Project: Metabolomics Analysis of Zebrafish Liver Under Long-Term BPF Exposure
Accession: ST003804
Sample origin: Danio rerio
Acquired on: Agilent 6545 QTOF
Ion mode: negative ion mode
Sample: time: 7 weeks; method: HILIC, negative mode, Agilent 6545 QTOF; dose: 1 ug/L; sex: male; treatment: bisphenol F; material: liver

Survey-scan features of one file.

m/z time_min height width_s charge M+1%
119.0 0.20 1.2e4 14 - -
85.0 0.32 4.5e2 31 - -
119.0 0.43 1.1e4 7 - -
119.0 0.56 1.2e4 5 - -
143.1 0.65 4.6e2 16 - -
157.1 0.66 5.5e2 11 - -
101.0 0.66 4.5e2 16 - -
136.0 0.71 4.4e2 18 - -
169.1 0.73 6.9e2 14 - -
77.0 0.75 9.7e2 28 - -
208.9 0.75 6.8e2 14 - -
89.0 0.75 5.8e2 17 - -
166.1 0.76 2.8e3 19 - -
336.9 0.78 9.9e2 14 - -
258.9 0.78 4.7e2 15 - -
104.0 0.80 1.4e3 17 - -
173.0 0.81 2.7e3 15 - -
171.0 0.81 6.3e2 18 - -
83.0 0.83 5.8e2 17 - -
509.3 0.90 1.5e5 5 1 22
507.3 0.90 1.7e3 5 1 28
495.3 0.90 6.9e2 5 - -
865.5 0.91 2.2e5 6 1 47
473.3 0.91 1.3e4 6 1 21
489.3 0.91 1.9e3 6 1 36
421.2 0.91 1.5e3 6 1 29
535.3 0.91 1.4e3 6 - -
525.3 0.91 1.4e3 7 1 33
286.0 0.91 7.6e2 6 - -
441.2 0.91 6.9e2 7 - -
328.2 0.93 1.3e4 3 - -
311.2 0.93 8.1e3 7 1 18
325.2 0.93 7.4e3 7 1 19
339.2 0.93 4.4e3 7 1 17
265.1 0.93 4.0e3 7 1 13
357.2 0.93 2.7e3 7 1 26
793.6 0.93 1.2e3 5 1 55
590.4 0.93 1.1e3 8 - -
481.3 0.93 8.8e2 5 - -
301.6 0.93 8.1e2 7 - -
115.1 0.93 7.1e2 36 - -
279.2 0.93 6.9e2 7 - -
773.5 0.93 6.5e2 5 1 50
777.6 0.93 6.2e2 6 - -
315.1 0.93 5.4e2 7 - -
483.3 0.93 4.7e2 5 - -
362.2 0.95 5.2e3 5 1 20
321.2 0.95 4.4e3 7 1 19
309.3 0.95 3.4e3 4 1 26
297.2 0.95 2.8e3 7 1 16
434.2 0.95 1.7e3 8 1 24
337.3 0.95 1.5e3 10 - -
370.0 0.95 1.4e3 7 - -
524.3 0.95 1.2e3 6 - -
408.2 0.95 1.1e3 6 - -
386.2 0.95 9.7e2 5 - -
591.4 0.95 8.8e2 7 - -
481.3 0.95 7.2e2 8 - -
390.3 0.95 4.9e2 6 - -
655.4 0.95 4.8e2 6 - -
327.2 0.96 2.1e5 6 1 16
283.3 0.96 4.6e4 6 1 14
229.1 0.96 1.8e4 6 1 10
834.5 0.96 1.4e4 5 1 39
605.4 0.96 1.2e4 6 1 32
253.2 0.96 3.1e3 4 1 24
499.3 0.96 2.1e3 5 1 33
909.6 0.96 2.0e3 5 1 44
907.5 0.96 1.6e3 6 1 46
307.3 0.96 1.5e3 6 - -
349.3 0.96 1.3e3 6 1 35
832.5 0.96 1.1e3 6 1 61
331.3 0.96 1.0e3 6 - -
860.5 0.96 8.2e2 5 1 58
820.5 0.96 7.2e2 5 - -
357.3 0.96 7.0e2 7 - -
450.2 0.96 5.7e2 6 - -
355.3 0.96 5.6e2 6 - -
862.6 0.96 5.4e2 5 - -
315.2 0.96 4.9e2 4 - -
354.2 0.96 4.7e2 6 - -
255.2 0.98 1.3e5 7 1 12
279.2 0.98 8.4e4 6 1 12
281.3 0.98 6.4e4 5 1 14
301.2 0.98 3.9e4 6 1 14
883.5 0.98 2.5e4 5 1 40
885.6 0.98 1.8e4 5 1 33
806.5 0.98 9.4e3 5 1 40
881.5 0.98 9.3e3 6 1 38
454.2 0.98 7.4e3 5 1 24
857.5 0.98 2.1e3 5 1 54
855.5 0.98 1.7e3 5 1 48
305.2 0.98 1.2e3 7 - -
911.6 0.98 1.1e3 6 - -
332.2 0.98 1.1e3 7 - -
879.5 0.98 1.1e3 5 1 48
305.2 0.98 1.0e3 7 - -
267.2 0.98 1.0e3 4 - -
271.2 0.98 8.4e2 7 - -
278.2 0.98 8.4e2 6 - -
905.5 0.98 7.0e2 6 - -
424.2 0.98 6.8e2 8 - -
321.2 0.98 6.5e2 5 - -
129.1 0.98 4.9e2 6 - -
227.0 0.98 4.9e2 4 - -
249.0 1.00 4.7e4 28 1 2
378.2 1.00 2.4e3 5 - -
654.3 1.00 1.5e3 5 - -
241.2 1.00 1.1e3 8 - -
621.4 1.00 9.8e2 6 - -
555.3 1.00 9.1e2 5 - -
309.2 1.00 9.0e2 10 - -
440.2 1.00 8.7e2 7 - -
275.2 1.00 8.3e2 8 - -
314.1 1.00 7.4e2 5 - -
299.3 1.00 5.7e2 8 - -
297.2 1.00 5.4e2 5 - -
376.2 1.00 5.2e2 6 - -
87.0 1.00 5.1e2 42 - -
293.2 1.01 8.0e4 5 1 11
429.4 1.01 2.0e4 6 1 25
336.3 1.01 4.7e3 4 - -
697.3 1.01 2.3e3 4 1 36
513.3 1.01 1.8e3 7 1 38
269.2 1.01 7.4e2 7 - -
442.2 1.01 6.7e2 6 - -
460.2 1.01 5.8e2 8 - -
221.1 1.01 5.7e2 10 - -
374.2 1.01 5.2e2 5 - -
515.3 1.03 1.2e5 6 1 20
790.5 1.03 8.2e3 8 1 40
788.5 1.03 5.4e3 8 1 40
786.5 1.03 5.3e3 6 1 44
227.2 1.03 2.5e3 8 1 18
266.6 1.03 1.3e3 10 - -
199.2 1.03 1.2e3 8 - -
236.1 1.03 9.5e2 5 - -
776.5 1.03 7.8e2 7 - -
536.4 1.03 5.6e2 9 - -
484.2 1.03 4.8e2 8 - -
267.1 1.03 4.5e2 13 - -
762.5 1.04 3.0e4 6 1 38
736.5 1.04 3.5e3 7 1 42
746.5 1.04 1.6e3 7 1 57
738.5 1.04 1.2e3 7 1 41
501.3 1.04 1.1e3 12 1 29
760.5 1.04 7.8e2 7 - -
360.2 1.04 7.2e2 12 - -
817.6 1.04 6.1e2 10 - -
205.2 1.04 5.1e2 6 - -
772.5 1.04 4.5e2 5 - -
344.2 1.04 4.4e2 9 - -
938.6 1.06 4.4e3 7 1 50
346.1 1.06 2.0e3 8 1 18
960.6 1.06 1.7e3 7 1 56
920.6 1.06 1.3e3 8 1 44
538.3 1.06 1.1e3 9 1 31
878.6 1.06 1.1e3 6 1 40
874.6 1.06 9.7e2 7 1 60
388.2 1.06 8.9e2 9 - -
239.1 1.06 6.4e2 11 - -
392.2 1.06 6.3e2 9 - -
527.3 1.06 5.3e2 14 - -
866.6 1.08 2.9e5 7 1 44
840.5 1.08 4.8e4 7 1 37
892.6 1.08 2.5e4 6 1 40
820.6 1.08 2.3e4 6 1 36
850.6 1.08 1.7e4 7 1 40
890.6 1.08 1.6e4 7 1 42
852.6 1.08 7.6e3 7 1 34
864.5 1.08 5.1e3 8 - -
844.6 1.08 3.8e3 8 1 40
912.5 1.08 3.6e3 8 1 50
880.6 1.08 3.5e3 7 1 45
824.5 1.08 2.9e3 7 1 45
846.6 1.08 2.0e3 7 1 41
804.6 1.08 1.8e3 7 1 39
876.6 1.08 1.7e3 7 1 49
914.6 1.08 1.5e3 8 1 42
826.6 1.08 1.3e3 8 1 34
792.5 1.08 1.3e3 9 - -
888.5 1.08 1.2e3 7 1 57
848.6 1.08 9.5e2 7 1 37
934.6 1.08 7.2e2 8 1 56
185.2 1.08 5.3e2 5 - -
838.5 1.08 5.2e2 8 - -
918.6 1.08 4.4e2 6 - -
818.6 1.09 2.2e4 7 1 37
171.1 1.09 4.7e3 7 1 12
802.6 1.09 1.4e3 8 1 51
816.5 1.09 1.3e3 12 - -
828.6 1.09 5.5e2 7 - -
157.1 1.11 1.1e4 6 1 10
248.1 1.11 1.4e3 8 - -
183.0 1.11 5.9e2 14 - -
364.2 1.13 2.3e3 8 1 19
260.1 1.13 1.5e3 7 - -
143.1 1.13 9.8e2 11 - -
165.0 1.13 7.1e2 9 - -
458.2 1.13 6.3e2 11 - -
